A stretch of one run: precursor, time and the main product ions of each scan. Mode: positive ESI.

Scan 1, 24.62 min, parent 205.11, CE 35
188.09 <1000>
189.09 <130>

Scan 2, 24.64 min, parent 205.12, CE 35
188.09 <1000>
189.17 <112>

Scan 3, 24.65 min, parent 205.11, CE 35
188.03 <1000>
189.03 <117>

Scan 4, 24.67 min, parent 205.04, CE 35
188.08 <1000>
189.17 <105>

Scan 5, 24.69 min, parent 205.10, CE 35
188.09 <1000>
189.09 <106>

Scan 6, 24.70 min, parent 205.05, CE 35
188.10 <1000>
189.04 <98>

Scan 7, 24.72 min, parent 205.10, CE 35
188.11 <1000>
189.16 <99>

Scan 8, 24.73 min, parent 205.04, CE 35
188.03 <1000>
189.04 <110>

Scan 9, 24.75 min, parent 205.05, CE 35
188.07 <1000>
189.16 <104>

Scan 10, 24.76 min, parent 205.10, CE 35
188.04 <1000>
189.14 <115>

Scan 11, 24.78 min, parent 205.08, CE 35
188.09 <1000>
189.10 <116>

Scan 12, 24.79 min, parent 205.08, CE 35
188.01 <1000>
189.10 <107>

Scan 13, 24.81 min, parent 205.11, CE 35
188.11 <1000>
189.07 <98>

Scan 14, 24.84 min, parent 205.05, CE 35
188.09 <1000>
189.06 <104>

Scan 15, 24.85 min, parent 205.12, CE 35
188.06 <1000>
189.18 <107>

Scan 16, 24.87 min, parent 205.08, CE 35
188.05 <1000>
189.09 <95>

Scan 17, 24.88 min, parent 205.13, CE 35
188.07 <1000>
189.19 <112>

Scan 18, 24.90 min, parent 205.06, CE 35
188.08 <1000>
189.14 <122>

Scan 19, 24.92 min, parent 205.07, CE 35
188.07 <1000>
189.16 <97>

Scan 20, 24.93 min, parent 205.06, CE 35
188.09 <1000>
189.18 <103>

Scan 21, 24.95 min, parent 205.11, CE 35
188.08 <1000>
189.10 <112>

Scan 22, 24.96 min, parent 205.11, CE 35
188.09 <1000>
189.09 <102>

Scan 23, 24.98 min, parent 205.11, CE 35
188.09 <1000>
189.06 <102>

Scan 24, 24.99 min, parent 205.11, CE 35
188.10 <1000>
189.11 <106>

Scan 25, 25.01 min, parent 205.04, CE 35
188.07 <1000>
189.06 <102>

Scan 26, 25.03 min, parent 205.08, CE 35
188.10 <1000>
189.17 <115>

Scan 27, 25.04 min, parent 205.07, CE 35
188.08 <1000>
189.04 <99>

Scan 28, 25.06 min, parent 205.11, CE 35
188.06 <1000>
189.19 <111>

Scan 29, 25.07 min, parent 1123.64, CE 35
994.63 <76>
995.57 <40>
1037.59 <39>
1065.61 <1000>
1066.66 <633>
1067.75 <191>
1095.69 <38>
1105.66 <260>
1106.71 <150>
1107.84 <64>

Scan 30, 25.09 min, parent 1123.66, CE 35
994.57 <55>
995.69 <44>
1037.74 <38>
1065.65 <1000>
1066.68 <623>
1067.74 <161>
1095.69 <31>
1105.66 <240>
1106.66 <160>
1107.64 <51>

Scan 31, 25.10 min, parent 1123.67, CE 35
863.25 <36>
994.57 <87>
995.61 <33>
1037.63 <45>
1065.55 <1000>
1066.60 <745>
1067.60 <216>
1096.57 <47>
1105.61 <235>
1106.63 <165>
1107.79 <47>

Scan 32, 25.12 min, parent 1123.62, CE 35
994.62 <67>
995.63 <42>
1065.63 <1000>
1066.64 <614>
1067.60 <182>
1095.55 <31>
1105.67 <244>
1106.65 <188>
1107.68 <42>

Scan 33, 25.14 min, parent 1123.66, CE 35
863.48 <35>
994.54 <75>
995.59 <48>
1037.57 <35>
1065.61 <1000>
1066.64 <667>
1067.65 <197>
1095.69 <37>
1105.62 <236>
1106.64 <193>
1107.70 <56>

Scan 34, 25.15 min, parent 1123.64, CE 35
994.52 <69>
995.58 <53>
1065.61 <1000>
1066.64 <638>
1067.64 <184>
1105.63 <232>
1106.66 <136>
1107.64 <50>

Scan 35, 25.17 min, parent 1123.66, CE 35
994.54 <59>
995.62 <35>
1065.62 <1000>
1066.65 <571>
1067.65 <201>
1095.57 <47>
1105.66 <231>
1106.65 <149>
1107.76 <43>

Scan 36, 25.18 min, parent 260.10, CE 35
97.95 <1000>
99.06 <52>
140.08 <37>
242.10 <331>
243.18 <34>

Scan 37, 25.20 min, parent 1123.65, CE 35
994.69 <87>
995.80 <31>
1037.57 <32>
1065.63 <1000>
1066.64 <569>
1067.65 <188>
1095.54 <40>
1105.67 <226>
1106.66 <135>
1107.75 <52>

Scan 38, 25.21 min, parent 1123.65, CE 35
994.53 <61>
995.56 <36>
1037.69 <31>
1065.61 <1000>
1066.64 <541>
1067.62 <191>
1105.68 <223>
1106.70 <148>
1107.73 <42>

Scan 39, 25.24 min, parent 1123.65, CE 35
994.58 <65>
995.62 <35>
1037.63 <41>
1038.61 <35>
1065.65 <1000>
1066.63 <568>
1067.70 <176>
1095.73 <31>
1105.67 <251>
1106.67 <149>
1107.76 <62>

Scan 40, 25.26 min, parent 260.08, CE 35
97.99 <1000>
99.07 <42>
140.15 <34>
242.10 <340>
243.16 <36>

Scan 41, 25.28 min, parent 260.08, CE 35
97.96 <1000>
98.95 <49>
242.12 <305>
243.22 <41>

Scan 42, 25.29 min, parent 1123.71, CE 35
994.60 <74>
995.69 <44>
1037.58 <31>
1065.62 <1000>
1066.64 <587>
1067.72 <191>
1095.59 <30>
1105.68 <228>
1106.68 <140>
1107.79 <61>

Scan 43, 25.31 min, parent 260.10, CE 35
98.03 <1000>
99.03 <56>
140.08 <32>
242.08 <347>
243.16 <44>

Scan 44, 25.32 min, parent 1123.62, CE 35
994.60 <62>
995.61 <48>
1037.60 <39>
1065.68 <1000>
1066.63 <570>
1067.70 <172>
1105.69 <249>
1106.62 <145>
1107.69 <42>

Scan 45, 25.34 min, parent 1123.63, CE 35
994.53 <73>
995.58 <58>
1037.58 <46>
1065.63 <1000>
1066.67 <644>
1067.73 <188>
1095.61 <34>
1105.64 <245>
1106.68 <189>
1107.65 <71>

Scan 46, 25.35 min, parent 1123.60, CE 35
994.57 <68>
995.62 <52>
1065.67 <1000>
1066.60 <560>
1067.62 <189>
1096.68 <34>
1105.68 <216>
1106.68 <154>
1107.75 <47>

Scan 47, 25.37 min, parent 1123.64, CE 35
994.57 <98>
995.61 <40>
1037.62 <32>
1065.68 <1000>
1066.65 <677>
1067.59 <158>
1095.58 <41>
1105.68 <208>
1106.71 <140>
1107.70 <69>

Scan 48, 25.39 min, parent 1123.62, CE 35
994.55 <75>
995.64 <30>
1065.64 <1000>
1066.63 <632>
1067.71 <181>
1095.57 <38>
1105.63 <240>
1106.65 <130>
1107.61 <52>

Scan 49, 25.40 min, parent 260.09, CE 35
97.95 <1000>
99.08 <37>
140.11 <43>
242.12 <330>
243.14 <54>

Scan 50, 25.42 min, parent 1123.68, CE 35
994.62 <79>
995.65 <45>
1037.52 <40>
1038.61 <31>
1065.63 <1000>
1066.61 <581>
1067.61 <189>
1095.56 <33>
1105.65 <259>
1106.65 <138>
1107.71 <46>

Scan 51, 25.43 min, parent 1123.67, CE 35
994.51 <79>
995.61 <46>
1037.64 <37>
1065.66 <1000>
1066.64 <632>
1067.59 <203>
1095.67 <35>
1105.66 <240>
1106.71 <147>
1107.69 <43>

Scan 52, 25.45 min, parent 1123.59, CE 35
994.63 <86>
995.57 <44>
1037.68 <36>
1038.61 <32>
1065.62 <1000>
1066.65 <590>
1067.74 <172>
1105.68 <260>
1106.62 <147>
1107.81 <41>

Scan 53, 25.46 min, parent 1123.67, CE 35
994.68 <67>
995.63 <45>
1037.59 <41>
1065.60 <1000>
1066.61 <652>
1067.72 <196>
1095.59 <37>
1105.67 <241>
1106.67 <167>
1107.78 <46>

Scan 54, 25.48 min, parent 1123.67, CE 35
994.55 <68>
995.58 <42>
1037.56 <34>
1065.62 <1000>
1066.67 <562>
1067.70 <167>
1105.65 <223>
1106.72 <161>
1107.62 <48>

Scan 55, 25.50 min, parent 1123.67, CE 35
994.57 <75>
995.56 <43>
1037.61 <32>
1065.63 <1000>
1066.62 <593>
1067.62 <211>
1095.63 <32>
1096.60 <34>
1105.63 <243>
1106.66 <153>
1107.71 <55>

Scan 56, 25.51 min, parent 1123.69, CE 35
994.55 <98>
995.60 <37>
1037.74 <38>
1065.63 <1000>
1066.64 <660>
1067.61 <220>
1095.68 <38>
1105.69 <247>
1106.67 <175>
1107.70 <49>

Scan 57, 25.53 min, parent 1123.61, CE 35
994.54 <69>
995.57 <42>
1037.66 <46>
1065.60 <1000>
1066.60 <612>
1067.64 <194>
1095.66 <34>
1105.67 <232>
1106.64 <165>
1107.58 <45>

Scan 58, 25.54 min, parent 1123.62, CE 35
994.54 <72>
995.57 <38>
1037.64 <34>
1065.65 <1000>
1066.64 <615>
1067.64 <167>
1095.66 <41>
1105.68 <217>
1106.69 <174>
1107.73 <56>

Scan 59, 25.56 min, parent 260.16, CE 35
97.97 <1000>
99.09 <58>
140.14 <37>
242.12 <309>
243.09 <38>

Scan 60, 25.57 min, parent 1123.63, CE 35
994.66 <60>
995.54 <47>
1037.67 <36>
1065.61 <1000>
1066.60 <580>
1067.63 <174>
1095.79 <33>
1105.61 <223>
1106.69 <155>
1107.67 <39>

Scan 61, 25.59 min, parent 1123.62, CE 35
994.67 <89>
995.64 <38>
1037.71 <45>
1038.72 <33>
1065.66 <1000>
1066.65 <632>
1067.70 <192>
1095.67 <36>
1105.68 <236>
1106.64 <186>
1107.75 <68>

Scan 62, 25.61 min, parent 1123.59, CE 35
994.61 <60>
995.61 <45>
1038.62 <38>
1065.65 <1000>
1066.65 <552>
1067.62 <185>
1095.66 <51>
1105.70 <258>
1106.67 <155>
1107.73 <47>

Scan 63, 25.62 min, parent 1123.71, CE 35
994.60 <64>
995.48 <34>
1037.68 <40>
1065.62 <1000>
1066.68 <623>
1067.66 <167>
1095.68 <37>
1105.66 <213>
1106.71 <149>
1107.84 <39>

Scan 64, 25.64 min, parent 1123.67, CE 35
863.52 <32>
994.59 <61>
995.70 <50>
1037.68 <37>
1065.69 <1000>
1066.69 <692>
1067.68 <189>
1095.72 <40>
1105.66 <260>
1106.71 <167>
1107.72 <65>

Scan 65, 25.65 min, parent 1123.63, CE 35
994.54 <81>
995.54 <52>
1037.68 <34>
1038.66 <32>
1065.66 <1000>
1066.66 <611>
1067.66 <211>
1095.65 <33>
1105.68 <234>
1106.67 <162>
1107.78 <59>

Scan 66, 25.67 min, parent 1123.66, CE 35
994.56 <67>
995.52 <33>
1037.69 <33>
1065.66 <1000>
1066.65 <563>
1067.70 <154>
1095.60 <30>
1105.65 <192>
1106.68 <122>
1107.67 <48>

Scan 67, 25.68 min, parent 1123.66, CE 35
994.56 <56>
995.66 <42>
1037.71 <33>
1065.65 <1000>
1066.67 <622>
1067.66 <180>
1095.70 <31>
1105.67 <234>
1106.70 <166>
1107.72 <42>

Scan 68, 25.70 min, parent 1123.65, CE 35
994.61 <63>
995.69 <38>
1065.62 <1000>
1066.63 <553>
1067.62 <197>
1095.70 <34>
1105.59 <226>
1106.65 <153>
1107.68 <38>

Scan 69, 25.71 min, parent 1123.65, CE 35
994.60 <70>
995.55 <34>
1037.62 <44>
1065.67 <1000>
1066.64 <625>
1067.62 <211>
1095.67 <30>
1105.66 <257>
1106.71 <158>
1107.70 <55>

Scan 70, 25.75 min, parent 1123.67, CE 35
994.54 <85>
995.55 <40>
1037.62 <31>
1065.57 <1000>
1066.61 <607>
1067.63 <181>
1095.69 <34>
1105.59 <230>
1106.67 <160>
1107.73 <59>

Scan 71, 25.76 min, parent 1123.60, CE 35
994.57 <64>
995.60 <43>
1037.61 <33>
1038.68 <31>
1065.62 <1000>
1066.66 <613>
1067.72 <157>
1095.70 <30>
1105.63 <252>
1106.65 <173>
1107.67 <52>

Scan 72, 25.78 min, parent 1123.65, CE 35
994.56 <78>
995.55 <51>
1037.59 <39>
1065.61 <1000>
1066.64 <581>
1067.63 <185>
1095.64 <35>
1105.63 <232>
1106.74 <137>
1107.67 <59>

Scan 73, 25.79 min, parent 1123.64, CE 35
994.63 <76>
995.67 <48>
1037.67 <35>
1065.65 <1000>
1066.63 <576>
1067.71 <185>
1095.65 <33>
1105.68 <237>
1106.67 <172>
1107.71 <49>

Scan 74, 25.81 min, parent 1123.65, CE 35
994.56 <99>
995.64 <44>
1037.69 <53>
1065.68 <1000>
1066.66 <591>
1067.76 <170>
1095.70 <43>
1105.68 <233>
1106.73 <133>
1107.80 <48>

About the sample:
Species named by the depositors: Lotus japonicus
Instrument: LTQ-FT (Thermo Fisher Scientific)
Sample: organism: Lotus japonicus; tissue: flower; ecotype: B-129
Title: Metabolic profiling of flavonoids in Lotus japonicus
